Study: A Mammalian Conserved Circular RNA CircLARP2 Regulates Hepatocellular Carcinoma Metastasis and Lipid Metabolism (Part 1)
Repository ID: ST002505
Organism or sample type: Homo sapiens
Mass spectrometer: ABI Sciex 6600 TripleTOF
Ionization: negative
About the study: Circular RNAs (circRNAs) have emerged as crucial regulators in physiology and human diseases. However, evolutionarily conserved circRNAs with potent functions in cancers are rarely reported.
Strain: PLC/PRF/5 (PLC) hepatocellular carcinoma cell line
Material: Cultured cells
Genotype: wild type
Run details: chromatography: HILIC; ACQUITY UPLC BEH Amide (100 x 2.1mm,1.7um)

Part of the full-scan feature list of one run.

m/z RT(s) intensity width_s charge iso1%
198.918 535 8.5e2 6 - -
296.994 535 9.0e2 2 - -
61.017 536 1.9e3 31 - -
176.936 536 1.3e3 6 - -
385.007 536 1.3e3 2 - -
138.019 536 1.0e3 14 - -
112.012 536 9.4e2 10 - -
403.996 536 8.7e2 2 - -
193.024 536 1.8e3 40 - -
166.983 536 8.9e2 13 - -
554.126 537 1.3e3 2 - -
515.298 537 1.1e3 3 1 34
201.025 537 8.5e2 8 - -
372.975 537 1.9e3 1 - -
387.119 537 1.5e3 9 1 16
350.102 537 3.2e3 18 1 18
204.031 537 1.8e3 3 - -
247.040 537 1.4e3 13 - -
565.050 537 1.3e3 1 1 24
554.122 537 1.2e3 9 - -
683.266 538 1.3e3 12 1 30
217.003 538 1.8e3 4 - -
298.034 538 1.0e3 2 - -
243.028 538 1.0e3 11 - -
190.018 539 1.2e3 26 - -
372.972 539 1.9e3 18 - -
201.024 539 9.5e2 6 - -
120.012 539 9.6e2 8 - -
323.026 539 8.9e2 3 1 23
242.078 539 1.7e3 4 - -
482.100 540 2.9e3 15 - -
293.996 540 2.2e3 34 - -
385.007 540 9.5e2 7 - -
248.972 541 9.7e2 31 - -
247.040 541 1.2e3 11 - -
217.001 542 1.7e3 2 - -
402.995 542 3.4e3 8 - -
204.033 543 1.9e3 13 - -
296.035 543 1.9e3 10 - -
323.028 543 8.7e2 17 - -
172.956 543 8.5e2 3 - -
176.937 544 8.7e2 13 - -
236.904 545 9.5e2 8 - -
248.025 545 1.1e3 5 - -
112.013 546 8.8e2 15 - -
294.996 547 6.3e3 3 1 14
217.001 547 1.7e3 3 - -
426.023 547 1.2e3 11 - -
201.027 548 9.8e2 7 - -
387.123 548 1.1e3 2 1 26
147.030 548 1.1e3 38 - -
683.269 548 1.1e3 13 - -
166.983 549 1.0e3 8 - -
611.145 549 1.1e3 14 - -
402.991 550 2.3e3 3 - -
138.019 551 1.1e3 33 - -
171.139 551 9.6e2 22 - -
190.020 551 1.3e3 4 - -
248.022 551 1.0e3 2 - -
296.037 552 2.0e3 30 - -
248.025 552 9.2e2 2 - -
402.996 552 2.2e3 3 - -
234.916 552 1.6e3 2 - -
247.040 552 1.1e3 13 - -
201.026 552 9.2e2 6 - -
221.060 553 2.3e3 28 - -
236.988 553 1.3e3 26 - -
387.116 553 1.0e3 2 - -
606.077 553 2.2e3 2 1 22
295.997 553 9.0e2 5 - -
182.059 554 1.0e3 23 - -
294.990 555 5.8e3 1 - -
402.992 556 2.2e3 5 - -
350.104 557 1.8e3 11 1 26
372.974 557 1.4e3 3 - -
201.025 557 1.2e3 19 - -
248.972 557 9.3e2 4 - -
248.022 557 1.0e3 8 - -
426.020 558 9.2e2 2 - -
217.003 560 2.0e3 20 - -
482.104 560 1.7e3 4 - -
204.036 560 1.5e3 2 - -
141.017 561 2.6e3 95 - -
204.033 561 1.6e3 13 - -
385.009 563 8.8e2 7 - -
295.993 563 8.8e2 2 - -
242.079 563 1.0e3 14 - -
190.018 564 1.5e3 29 - -
239.018 564 2.4e3 3 - -
311.034 564 1.4e3 2 - -
346.056 564 1.3e3 17 - -
248.024 566 9.6e2 7 - -
129.019 566 1.4e3 15 1 8
236.989 567 1.0e3 2 - -
112.040 567 2.1e3 60 - -
204.034 567 1.5e3 12 - -
482.102 567 1.5e3 12 - -
239.016 567 2.5e3 14 - -
116.928 567 1.5e3 31 - -
350.102 568 1.6e3 9 1 15
248.975 568 9.0e2 3 - -
166.984 568 1.3e3 37 - -
193.026 569 1.3e3 4 - -
217.001 569 1.9e3 5 - -
372.971 571 1.4e3 17 - -
247.039 571 1.0e3 11 - -
236.988 571 1.0e3 12 - -
350.105 573 1.2e3 3 - -
116.931 574 1.2e3 3 - -
174.949 574 1.2e3 3 - -
425.080 574 4.7e3 4 - -
556.004 576 1.5e3 2 - -
154.948 580 4.3e3 28 - -
136.936 580 2.1e3 18 1 12
172.958 581 3.4e3 26 - -
283.264 583 1.0e3 6 - -
680.035 583 9.9e2 24 - -
194.906 585 3.2e3 36 - -
265.147 586 1.4e3 14 1 17
171.139 588 1.4e3 21 - -
556.001 591 2.9e3 15 - -
188.939 594 1.4e3 23 - -
183.139 595 8.8e2 21 - -
258.921 596 1.8e3 12 - -
556.000 600 2.1e3 11 - -
233.152 603 1.3e3 2 - -
141.015 604 8.5e2 5 - -
219.177 605 9.9e2 6 - -
250.145 606 9.5e2 19 - -
258.921 609 1.9e3 15 - -
556.002 611 1.2e3 11 - -
250.144 611 1.2e3 5 - -
250.148 614 9.7e2 3 - -
188.939 617 1.4e3 13 - -
136.938 617 1.1e3 3 - -
248.972 618 3.6e3 62 - -
283.264 619 2.8e3 37 - -
172.957 619 1.9e3 8 - -
152.035 619 1.2e3 12 - -
265.147 621 1.4e3 7 - -
96.960 621 1.3e3 11 - -
129.092 621 9.6e2 18 - -
75.962 622 1.8e3 48 - -
117.929 623 9.2e2 11 - -
172.956 623 2.0e3 2 - -
77.970 624 1.5e3 46 - -
114.936 624 1.3e3 15 - -
255.233 624 3.4e3 38 - -
194.904 624 8.5e2 2 - -
223.028 625 9.7e2 10 - -
227.200 625 8.5e2 4 - -
283.267 625 2.7e3 2 - -
196.011 626 1.0e3 16 - -
265.147 626 1.6e3 4 - -
183.139 627 2.1e3 28 1 17
283.264 628 2.7e3 9 - -
114.934 628 1.2e3 1 - -
158.127 628 1.5e3 26 1 10
141.017 630 9.8e2 24 - -
119.947 630 1.1e3 27 - -
265.150 630 1.8e3 3 - -
188.938 630 1.2e3 4 - -
233.154 631 2.8e3 28 - -
134.896 631 8.5e2 2 - -
172.958 631 2.7e3 11 - -
166.050 632 9.2e2 10 - -
172.143 632 9.5e2 16 - -
223.030 632 1.1e3 4 - -
213.186 632 8.8e2 21 - -
117.929 632 1.1e3 7 - -
231.943 632 9.8e2 13 - -
666.060 633 9.2e2 13 - -
172.956 633 2.2e3 2 - -
199.170 633 2.1e3 19 - -
141.018 633 8.7e2 3 - -
196.013 634 1.1e3 4 - -
265.148 634 1.7e3 6 1 20
199.174 634 1.7e3 1 - -
188.940 634 1.1e3 4 - -
227.202 634 9.9e2 11 - -
141.016 635 8.8e2 2 - -
183.005 635 1.1e3 24 1 9
78.968 635 8.5e2 3 - -
172.957 635 2.3e3 8 1 17
79.957 635 9.2e2 27 - -
220.146 636 1.2e3 12 - -
135.046 636 8.9e2 6 - -
250.148 636 1.5e3 2 - -
158.125 637 1.2e3 3 - -
134.895 637 1.0e3 13 - -
220.149 639 1.4e3 2 - -
152.037 639 1.4e3 2 - -
119.017 639 1.5e3 50 - -
185.154 639 3.1e3 33 1 12
117.929 639 1.4e3 14 - -
129.092 639 1.2e3 12 - -
207.138 640 8.9e2 3 - -
114.934 640 1.4e3 9 - -
78.967 640 1.0e3 42 - -
194.905 640 9.1e2 2 - -
